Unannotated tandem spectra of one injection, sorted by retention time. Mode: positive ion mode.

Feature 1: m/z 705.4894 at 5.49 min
mz,intensity
705.4916,100
133.0863,12
89.0617,9
696.9656,7
103.0408,7
147.1019,6
375.2118,6
177.1075,5
191.1256,5
59.0517,5
538.2390,4
353.2240,4
103.0764,4
307.1886,4
205.1453,3
205.1112,3
198.1348,3
539.2766,3
606.3851,3
525.2822,2
425.2674,2
175.1393,2

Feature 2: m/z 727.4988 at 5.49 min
mz,intensity
727.5048,100
133.0863,23
719.0020,19
177.1115,15
89.0606,15
353.2316,12
719.4963,11
453.2962,10
615.3987,9
191.1248,9
375.2029,8
351.2033,8
377.2226,7
697.4608,7
333.2375,7
101.0635,6
103.0764,6
337.2237,6
147.1001,5
205.1476,5
375.2300,5
397.1898,5

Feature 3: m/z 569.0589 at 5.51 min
mz,intensity
133.0853,100
89.0623,89
464.2820,64
177.1136,54
193.0471,44
538.2368,40
187.1151,40
475.3048,38
59.0527,37
103.0786,34
357.2854,33
147.1017,28
421.1936,24
421.2400,24
355.2342,22
563.3774,21
117.0915,20
534.1028,20
297.1994,20
279.1895,19
489.2941,19
87.0445,19

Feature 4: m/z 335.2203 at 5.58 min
mz,intensity
299.2010,100
317.2105,71
91.0559,59
128.0645,59
145.1029,54
271.2067,54
173.0999,48
141.0696,47
119.0842,47
93.0716,46
129.0706,44
121.0667,44
79.0560,44
105.0717,43
183.1153,42
131.0869,40
169.1019,39
133.0660,39
117.0710,39
197.0944,37
107.0871,37
159.1210,34

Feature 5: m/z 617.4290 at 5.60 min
mz,intensity
617.4309,100
133.0848,55
89.0611,42
184.0720,38
599.3098,33
147.1021,33
191.1276,32
177.1108,31
103.0408,20
205.1446,19
59.0513,19
103.0758,15
351.2233,15
557.2385,14
255.1113,12
249.1656,12
608.9122,12
235.1507,12
104.1111,11
161.1174,11
117.0880,10
294.2072,10

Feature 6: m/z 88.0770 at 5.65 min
mz,intensity
88.0767,100
70.0676,63
56.0535,37
73.0535,37
55.0574,35
56.0611,25
72.0497,10
53.0428,4
55.0805,3
54.0341,3

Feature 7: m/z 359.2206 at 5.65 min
mz,intensity
359.2193,100
131.0858,58
91.0553,56
145.1035,53
117.0704,51
143.0844,49
323.2009,42
157.1027,40
263.1496,39
183.1171,39
305.1917,38
79.0550,38
105.0714,37
187.1479,37
167.0866,37
341.2142,36
129.0697,35
147.1153,33
135.0435,32
341.1974,32
223.1475,31
159.1165,31

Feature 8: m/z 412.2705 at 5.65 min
mz,intensity
131.0854,100
133.1026,98
169.1028,94
141.0700,94
105.0710,89
195.1171,87
187.1489,81
145.1026,80
117.0723,77
91.0547,77
143.0858,74
341.2102,74
173.1316,71
141.0567,68
263.1765,66
185.1330,65
157.1044,64
81.0363,63
225.1661,62
181.0997,62
211.1457,58
235.1150,56

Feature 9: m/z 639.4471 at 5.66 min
mz,intensity
639.4449,100
89.0615,40
147.1006,33
133.0860,30
630.9289,24
177.1138,15
103.0751,14
235.1549,14
191.1277,12
59.0516,11
337.2199,11
87.0466,10
161.1176,9
101.0599,8
131.0720,7
205.1493,6
249.1723,6
558.3724,5
395.2620,4
351.2434,4
399.2038,3
173.1132,3

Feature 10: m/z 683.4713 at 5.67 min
mz,intensity
683.4770,100
133.0859,25
89.0616,17
191.1296,10
177.1111,7
205.1473,7
147.0996,6
623.2371,5
341.0162,5
163.1154,5
337.2421,5
101.0630,4
171.1132,4
500.3518,4
429.0829,3
59.0526,3
242.1565,3
372.2606,3
235.1544,3
161.1176,3
359.2761,3
337.1863,3

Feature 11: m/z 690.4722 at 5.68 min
mz,intensity
690.4693,100
89.0621,16
133.0870,15
147.1021,12
681.9686,11
177.1086,9
571.3677,9
205.1434,8
191.1285,8
103.0775,7
103.0396,6
356.1469,5
265.1626,5
682.4788,5
673.4697,5
660.4477,5
655.4336,5
395.2621,5
131.1094,4
317.2095,4
175.1297,4
357.1893,4

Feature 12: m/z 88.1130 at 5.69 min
mz,intensity
70.0667,100
56.0518,65
73.0546,45
88.1132,30
54.0370,30
55.0574,19
58.0306,9
71.0752,7
56.9666,4
53.0082,4

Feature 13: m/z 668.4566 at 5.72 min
mz,intensity
668.4602,100
89.0610,15
133.0838,15
191.1300,15
147.1011,14
337.2214,13
205.1369,8
333.2158,8
103.0422,8
430.0827,7
59.0525,6
279.2152,6
342.0186,5
117.0533,5
377.2246,5
659.9639,5
357.1985,5
324.9911,5
177.1077,5
307.2126,5
661.4536,4
341.0010,4

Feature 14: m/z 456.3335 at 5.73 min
mz,intensity
59.0525,100
147.1009,87
89.0609,66
456.3306,63
205.1404,53
421.1882,45
103.0365,43
103.0766,35
307.2128,31
101.0586,25
133.0885,24
191.1285,24
393.2089,18
161.1113,17
192.0462,16
235.1452,14
234.1499,14
447.8089,12
109.0676,12
342.2317,11
85.0263,11
145.1174,11

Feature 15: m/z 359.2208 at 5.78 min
mz,intensity
359.2196,100
91.0550,94
341.2150,91
128.0626,69
131.0855,66
129.0714,63
117.0685,61
195.1165,58
81.0713,58
79.0553,58
323.2037,56
143.0886,54
145.1009,51
141.0717,45
169.1013,45
81.0349,42
93.0695,42
155.0870,38
167.0830,37
109.0641,36
115.0548,33
157.1015,32

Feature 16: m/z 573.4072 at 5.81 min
mz,intensity
133.0855,100
89.0615,97
147.1024,63
573.4122,62
59.0511,45
191.1272,45
235.1545,42
177.1105,37
103.0748,34
205.1427,27
432.8048,24
161.1176,22
133.1051,21
381.2463,21
564.9030,21
514.3447,20
514.2325,20
177.1162,19
175.1382,17
249.1673,15
453.2931,14
129.0880,12

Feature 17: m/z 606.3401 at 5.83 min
mz,intensity
606.3405,100
477.2995,34
459.2903,14
162.0217,13
531.3063,7
179.0493,6
263.2365,5
339.2352,5
357.2414,5
588.3235,5
245.2284,4
356.2652,4
313.2178,4
588.3511,3
145.0597,3
442.2736,3
144.0108,3
308.0938,3
513.2985,3
281.2481,2
177.0345,2
442.2541,2

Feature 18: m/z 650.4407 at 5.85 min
mz,intensity
300.2000,100
283.1725,62
163.1479,19
521.2609,10
223.1672,10
205.1588,3
187.1475,3
161.1295,2
177.1638,2

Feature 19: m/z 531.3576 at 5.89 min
mz,intensity
180.1066,100
133.0867,94
89.0617,90
249.1830,84
177.1131,72
191.1269,71
59.0520,54
213.1110,44
129.0940,39
513.1875,39
147.1046,36
227.1262,32
285.1591,29
415.2766,26
101.0607,26
232.9756,20
103.0783,20
507.3075,19
485.2550,19
461.2777,18
173.1173,17
389.2172,17

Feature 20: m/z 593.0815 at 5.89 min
mz,intensity
355.0703,100
133.0870,84
89.0618,52
267.0031,31
147.1018,30
177.1094,30
191.1272,30
59.0512,24
281.0518,23
147.0659,22
87.0475,17
205.1457,16
221.0881,15
593.0885,15
129.0912,12
249.1761,12
101.0591,12
294.6957,11
409.2885,11
235.1531,11
73.0485,10
326.9634,10

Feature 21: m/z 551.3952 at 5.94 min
mz,intensity
89.0609,100
133.0859,86
491.2870,57
551.3990,56
147.1015,39
191.1272,38
395.2514,33
177.1110,31
59.0509,29
455.3130,27
439.2918,24
431.2490,24
293.2041,22
103.0728,21
249.1666,18
223.1373,17
205.1468,16
173.1159,15
131.0694,15
337.2218,14
161.1271,13
117.0932,13

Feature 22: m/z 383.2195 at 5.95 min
mz,intensity
383.2202,100
365.2062,53
193.0114,15
347.1928,7
257.1148,5
365.2849,5
347.2213,3
131.0862,2
323.1380,1
323.1837,1
165.0156,1

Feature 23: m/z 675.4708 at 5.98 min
mz,intensity
133.0864,100
89.0611,85
666.9567,69
147.1010,64
191.1268,62
177.1119,50
103.0754,47
205.1433,46
337.2286,40
59.0520,38
658.4924,25
175.1296,24
293.1929,24
353.2622,24
147.0648,23
205.1066,22
117.0537,20
161.1161,20
235.1510,18
375.2133,18
103.0408,16
545.3592,16

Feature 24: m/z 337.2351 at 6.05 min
mz,intensity
337.2329,100
301.2169,91
131.0855,49
129.0696,46
117.0705,42
91.0553,40
283.2029,35
319.2224,32
171.1174,31
119.0853,30
143.0848,29
145.1009,29
157.0998,29
105.0700,28
199.1110,26
128.0619,24
217.1543,24
161.0957,23
155.0847,23
93.0714,23
133.1004,22
79.0564,21

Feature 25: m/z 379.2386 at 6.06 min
mz,intensity
379.2367,100
129.0720,31
133.0641,28
131.0852,23
199.1067,23
170.1058,23
141.0728,22
147.0837,18
166.0742,18
301.2220,17
143.0826,17
198.1000,17
158.1081,17
105.0707,16
91.0551,16
107.0849,16
115.0540,16
79.0542,15
145.0999,15
150.1006,15
144.0868,14
169.1010,14

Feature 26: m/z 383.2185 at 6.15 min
mz,intensity
383.2167,100
193.0127,84
365.2113,44
165.0185,6
137.0259,5
347.1866,4
211.0269,4
365.2393,2
347.2035,2
217.0910,2

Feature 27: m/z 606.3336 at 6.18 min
mz,intensity
547.2446,100
606.3301,90
423.2525,32
477.3002,26
459.2892,10
162.0224,9
104.1077,8
357.2474,6
531.3121,6
263.2360,5
460.2754,5
179.0485,4
245.2274,4
588.3330,4
339.2355,3
356.2632,3
146.9807,3
442.2661,3
145.0612,3
281.2485,2

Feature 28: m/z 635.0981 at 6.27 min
mz,intensity
89.0595,100
133.0887,86
177.1125,84
357.1986,46
293.2044,37
235.1572,34
469.3174,31
103.0762,30
129.0915,28
221.1461,26
101.0595,25
131.0755,25
59.0540,23
337.2210,23
87.0468,21
161.1165,21
191.1238,20
173.1205,19
147.1042,19
73.0631,18
162.1080,18
461.2734,18

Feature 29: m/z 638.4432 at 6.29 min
mz,intensity
638.4420,100
303.2183,51
133.0854,49
147.1017,35
304.2083,35
89.0608,34
302.2141,33
285.1875,32
287.1782,23
207.1737,22
205.1464,21
286.1996,21
59.0522,21
629.9447,19
177.1120,19
165.1621,17
620.2407,14
161.1169,14
381.1429,14
249.1649,14
103.0410,13
425.2759,13

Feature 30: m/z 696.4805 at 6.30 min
mz,intensity
696.4744,100
133.0858,70
147.1006,55
89.0613,54
532.2974,29
177.1113,27
103.0774,27
178.1098,23
221.1328,22
59.0509,20
307.1996,18
606.3013,17
371.2282,16
73.0339,16
235.1547,15
165.1583,14
293.1904,14
195.1218,14
593.3881,14
148.1033,14
590.4225,14
134.0910,13

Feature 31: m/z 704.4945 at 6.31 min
mz,intensity
704.4953,100
133.0863,23
89.0617,20
147.1006,14
606.3135,13
191.1285,10
177.1128,7
205.1435,7
547.2352,6
161.1168,6
103.0743,5
352.2823,5
59.0532,5
279.1850,5
249.1669,5
370.2646,4
221.1379,4
674.4849,4
370.2940,4
337.2122,4
696.4921,3
220.1480,3

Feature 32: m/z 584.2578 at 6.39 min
mz,intensity
566.3238,100
184.0737,70
548.3130,15
104.1080,14
479.2163,14
525.2493,12
566.2446,8
461.2067,5
125.0003,4
86.0973,3
524.2488,2

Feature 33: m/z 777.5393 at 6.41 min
mz,intensity
777.5415,100
133.0868,11
89.0615,8
191.1267,7
147.1009,6
177.1126,6
235.1538,5
337.2280,4
205.1429,4
103.0782,3
775.0687,3
660.4472,3
249.1712,3
735.5099,3
395.2752,3
280.1946,2
187.1336,2
439.2953,2
87.0479,2
367.2286,2
263.1850,2
562.3751,2

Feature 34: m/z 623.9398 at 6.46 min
mz,intensity
133.0862,100
89.0615,75
191.1278,72
147.1006,47
177.1116,44
623.9348,38
103.0758,33
59.0530,27
221.0858,23
563.3864,22
395.2517,22
337.2237,20
235.1558,19
101.0633,17
295.0942,16
369.1247,16
173.1162,15
293.2035,14
143.1030,14
175.1319,13
279.1775,13
277.2222,13

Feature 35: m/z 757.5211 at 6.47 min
mz,intensity
357.1758,100
757.5158,97
133.0838,70
679.2904,55
89.0595,40
679.3344,36
697.3223,34
147.1026,30
421.2363,30
405.2639,29
483.3414,19
337.2326,19
161.1220,18
191.1295,18
435.2767,18
755.4738,16
195.1172,15
435.2205,15
134.0903,15
648.4297,15
221.1371,13
177.1090,12

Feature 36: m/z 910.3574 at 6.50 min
mz,intensity
910.3618,100
391.0378,29
893.3345,29
435.0643,15
479.0878,11
133.0861,4
850.3110,3
523.1164,3
177.1116,2
89.0617,1
849.3106,1
221.1399,1
805.2841,1
309.1912,1
567.1348,1

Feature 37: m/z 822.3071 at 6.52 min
mz,intensity
391.0372,100
805.2817,86
822.3073,85
435.0638,59
479.0898,41
133.0866,16
523.1151,11
177.1122,9
89.0609,7
761.2559,5
717.2252,4
221.1385,3

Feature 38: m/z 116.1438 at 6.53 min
mz,intensity
74.0986,100
116.1456,58
58.0689,24
72.0841,6
86.0967,3
61.0291,2

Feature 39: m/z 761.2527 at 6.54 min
mz,intensity
391.0373,100
761.2548,93
435.0620,42
479.0870,32
133.0860,11
523.1118,7
89.0606,7
177.1122,6
717.2281,4
673.1965,3
221.1368,2

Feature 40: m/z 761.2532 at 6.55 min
mz,intensity
391.0378,100
761.2590,100
435.0630,41
479.0916,29
133.0866,11
523.1181,6
89.0607,5
177.1126,5
717.2406,4
673.1985,4
221.1359,2

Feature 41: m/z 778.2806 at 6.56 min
mz,intensity
391.0371,100
761.2553,76
778.2803,63
435.0640,54
479.0895,37
133.0866,15
523.1154,11
177.1129,8
89.0613,8
717.2278,6
673.1987,4
718.2270,4
221.1372,3

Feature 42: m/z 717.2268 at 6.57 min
mz,intensity
391.0372,100
717.2324,79
435.0637,40
479.0884,28
133.0864,11
523.1137,8
89.0615,7
177.1122,6
673.2101,3
629.1771,3

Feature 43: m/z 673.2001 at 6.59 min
mz,intensity
391.0382,100
673.2075,61
435.0646,36
479.0913,24
133.0865,10
89.0613,7
177.1125,4
523.1220,4
629.1823,3

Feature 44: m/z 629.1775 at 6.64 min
mz,intensity
391.0370,100
629.1773,84
435.0649,31
479.0895,17
133.0858,13
89.0606,10
177.1121,7
523.1121,3
147.1017,2

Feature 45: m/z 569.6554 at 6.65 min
mz,intensity
89.0616,100
191.1256,71
133.0861,67
147.1001,57
177.1107,53
235.1579,33
131.1077,24
59.0514,20
220.1410,18
103.0763,18
337.2261,18
205.1389,15
129.0919,15
227.1566,15
303.1992,14
530.3634,13
87.0464,12
145.0872,12
87.0866,12
279.1847,12
353.2189,10
143.1049,10

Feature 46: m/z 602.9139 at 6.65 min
mz,intensity
586.1534,100
392.0380,29
391.0351,28
585.1526,12
436.0647,12
480.0924,11
435.0639,10
89.0604,7
133.0863,7
177.1107,2
585.1912,2

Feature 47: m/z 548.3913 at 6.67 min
mz,intensity
89.0610,100
133.0882,89
147.1009,70
59.0513,51
103.0765,43
205.1456,41
191.1298,40
548.3876,39
101.0604,32
161.1151,32
293.1942,29
249.1698,28
235.1536,23
363.2815,22
177.1131,21
351.2402,19
238.1859,18
409.2784,17
263.1843,16
165.0977,16
184.0760,16
530.3116,15

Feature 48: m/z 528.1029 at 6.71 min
mz,intensity
391.0359,100
465.0727,83
511.0757,46
435.0675,25
445.0805,14
445.0605,10
103.0386,9
103.0754,7
465.1048,7
133.0855,6
59.0513,6
147.1013,5
191.1268,5
392.8763,4
392.6565,3
392.3529,3
510.3169,3
89.0610,3
391.0981,2
87.0438,2
392.7559,2

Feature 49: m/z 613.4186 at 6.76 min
mz,intensity
358.0637,100
133.0855,100
595.3618,75
177.1102,71
147.1016,69
89.0600,60
357.0602,58
577.3943,44
207.9954,39
281.0438,38
403.2371,34
410.2823,31
59.0508,30
519.3118,26
103.0751,25
329.1733,24
356.0660,24
187.1101,23
595.2784,23
283.0536,22
205.1420,22
145.0830,22

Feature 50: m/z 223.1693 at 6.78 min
mz,intensity
223.1693,100
124.0528,29
207.0321,18
137.0602,16
191.0009,15
85.0296,10
125.0605,5
149.0239,3
164.9863,2
208.0367,2
118.9974,2
192.0081,1
133.0142,1
162.9697,1
209.0150,1
138.0657,1
137.0078,1
68.9987,1
111.0452,1
73.0497,1
151.0758,1
121.0277,1

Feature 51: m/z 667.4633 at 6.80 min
mz,intensity
667.4703,100
133.0847,62
89.0615,59
147.1018,48
191.1285,32
341.0052,32
129.0904,29
429.0791,24
177.1139,24
235.1542,22
87.0479,21
145.0842,21
59.0526,21
103.0755,20
205.1429,18
161.1149,17
143.1047,16
425.2731,16
341.0263,14
221.0821,14
101.0588,14
264.1909,13

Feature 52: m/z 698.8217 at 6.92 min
mz,intensity
698.8235,100
382.2064,36
133.0854,29
362.2320,28
361.2238,26
381.2071,25
89.0617,23
360.2218,21
339.2460,19
191.1301,15
340.2514,15
147.1012,14
177.1140,14
161.1156,14
383.2169,14
359.2104,14
377.2285,14
187.1315,13
129.0900,12
359.2338,12
361.2029,12
293.1963,11

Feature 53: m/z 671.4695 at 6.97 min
mz,intensity
671.4770,100
355.2165,86
337.2065,15
373.2295,7
133.0869,2
319.1974,2
89.0601,2

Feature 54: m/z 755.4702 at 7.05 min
mz,intensity
262.2531,100
378.2397,73
133.0869,13
738.4963,12
360.2321,11
695.3803,9
191.1266,9
89.0607,9
205.1409,9
147.1013,8
103.0745,6
430.2145,5
187.1333,4
161.1204,4
87.0452,4
437.1936,4
263.7368,3
59.0522,3
307.2143,3
177.1108,3
365.2027,3
360.2578,3

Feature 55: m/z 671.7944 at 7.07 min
mz,intensity
671.7921,100
133.0862,91
89.0611,80
147.1027,55
353.2070,46
355.2188,43
177.1115,41
191.1263,39
59.0517,27
103.0757,27
235.1543,23
129.0918,20
205.1443,20
161.1170,19
87.0465,18
101.0600,17
143.1076,15
337.2137,15
439.2968,15
249.1669,15
666.1104,15
353.2292,13

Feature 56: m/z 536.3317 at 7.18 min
mz,intensity
281.0518,100
536.3348,40
415.0376,18
184.0726,17
147.0661,17
326.9632,16
503.1034,15
341.0167,11
265.0228,10
221.0856,8
519.1415,8
207.0308,5
104.1075,5
73.0478,3
500.3056,3
149.0467,3
518.3251,3
299.0626,3
324.9838,3
519.1127,3
281.3280,3
248.9868,2

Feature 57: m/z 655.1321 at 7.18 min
mz,intensity
133.0842,100
89.0601,61
191.1281,55
147.1019,48
177.1152,45
59.0527,44
173.1098,42
205.1398,38
103.0762,38
192.1381,31
87.0470,31
249.1734,31
357.0741,31
129.0951,30
307.2217,27
85.0656,26
365.2508,25
90.0620,25
351.2240,24
175.1273,22
337.2169,21
619.4135,20

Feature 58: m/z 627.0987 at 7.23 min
mz,intensity
133.0863,100
184.0729,80
89.0612,71
191.1274,67
627.0897,53
147.0985,46
87.0459,44
622.3997,42
129.0936,33
103.0755,31
331.2259,27
205.1458,26
177.1139,25
223.1377,24
235.1520,23
178.1014,23
173.1228,22
147.1088,22
59.0526,20
479.2747,19
428.6938,18
101.0585,17

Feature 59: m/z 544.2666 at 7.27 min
mz,intensity
184.0729,100
526.3192,53
185.0762,42
104.1069,27
186.0769,22
359.2582,18
124.9998,9
105.1108,9
86.0983,6
542.3218,5
166.0616,4
285.2181,4
526.2568,3
88.0390,3
98.9828,3
260.1133,2
87.1013,2
267.2109,2
127.0036,2
159.1141,2
526.8578,2

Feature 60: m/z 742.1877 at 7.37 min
mz,intensity
380.1520,100
398.1639,23
742.1793,22
89.0617,7
133.0862,7
379.1570,7
206.0113,6
191.1270,5
333.2233,4
205.1400,4
177.1092,4
147.1036,3
724.3699,2
129.0896,2
103.0830,2
87.0466,2

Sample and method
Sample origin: Homo sapiens
Acquired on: Q-Tof Premier
Study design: Serum metabolomics of human samples analysed by LC-MS on a Q-Tof Premier.
Method: Q-Tof Premier
Material: serum
Dataset: serum metabolomics
